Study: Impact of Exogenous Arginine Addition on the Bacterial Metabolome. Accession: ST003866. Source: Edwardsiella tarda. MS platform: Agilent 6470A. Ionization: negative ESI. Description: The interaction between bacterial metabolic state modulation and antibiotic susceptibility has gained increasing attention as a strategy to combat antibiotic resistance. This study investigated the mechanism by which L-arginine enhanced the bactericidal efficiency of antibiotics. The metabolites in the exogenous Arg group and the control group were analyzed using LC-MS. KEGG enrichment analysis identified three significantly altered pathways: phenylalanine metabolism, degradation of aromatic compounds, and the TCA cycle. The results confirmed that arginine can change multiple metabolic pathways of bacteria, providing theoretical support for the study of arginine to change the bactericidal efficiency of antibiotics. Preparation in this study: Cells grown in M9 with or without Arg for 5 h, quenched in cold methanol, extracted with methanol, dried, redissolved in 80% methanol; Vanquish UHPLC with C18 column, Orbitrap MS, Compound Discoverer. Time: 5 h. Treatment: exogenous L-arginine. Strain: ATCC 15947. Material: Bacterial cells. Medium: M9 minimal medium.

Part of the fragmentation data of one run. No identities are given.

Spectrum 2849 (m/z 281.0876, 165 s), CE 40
<pre>
103.9190   100
164.9294   47
134.8937   39
218.8670   31
115.9201   30
174.8774   30
138.0795   29
99.9246   28
249.9047   27
261.8477   24
</pre>

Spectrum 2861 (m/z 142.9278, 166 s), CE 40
<pre>
75.0077   100
128.0110   35
83.9258   26
107.0973   24
</pre>

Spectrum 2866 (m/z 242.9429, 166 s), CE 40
<pre>
174.9554   100
146.9601   79
118.9647   17
116.9271   13
219.2563   12
237.1871   6
</pre>

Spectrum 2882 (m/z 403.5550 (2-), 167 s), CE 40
<pre>
78.9577   100
267.2338   80
221.2572   76
221.2841   39
134.0463   39
243.8795   35
109.0791   25
109.5227   21
713.6586   21
94.0679   19
</pre>

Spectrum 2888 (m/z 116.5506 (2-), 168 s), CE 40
<pre>
99.9246   100
219.7127   6
73.0283   4
</pre>

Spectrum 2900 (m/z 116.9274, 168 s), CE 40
<pre>
116.9277   100
99.9246   17
100.9249   1
</pre>

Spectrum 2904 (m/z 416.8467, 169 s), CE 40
<pre>
221.0610   100
221.0871   73
99.9247   53
115.9196   47
191.8611   38
97.9863   35
</pre>

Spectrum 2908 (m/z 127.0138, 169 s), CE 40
<pre>
127.0136   100
99.0077   6
85.0283   6
100.0389   6
</pre>

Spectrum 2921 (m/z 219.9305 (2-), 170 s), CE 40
<pre>
129.8663   100
161.8560   85
103.9190   39
184.8757   30
201.8339   29
130.8739   18
166.8645   17
202.8858   15
87.9237   14
99.9244   14
124.8910   13
181.8981   10
159.1650   9
174.8632   9
110.3227   9
110.6532   9
121.7664   9
53.6985   8
</pre>

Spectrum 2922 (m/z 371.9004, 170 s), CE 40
<pre>
235.9266   100
103.9189   46
146.9373   41
87.9244   38
366.1878   38
63.8893   36
60.0698   35
51.0268   34
290.9368   32
239.1677   32
148.0568   32
</pre>

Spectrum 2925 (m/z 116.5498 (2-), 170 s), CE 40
<pre>
99.9246   100
218.2866   7
</pre>

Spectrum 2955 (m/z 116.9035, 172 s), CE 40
<pre>
99.9247   100
100.9248   9
</pre>
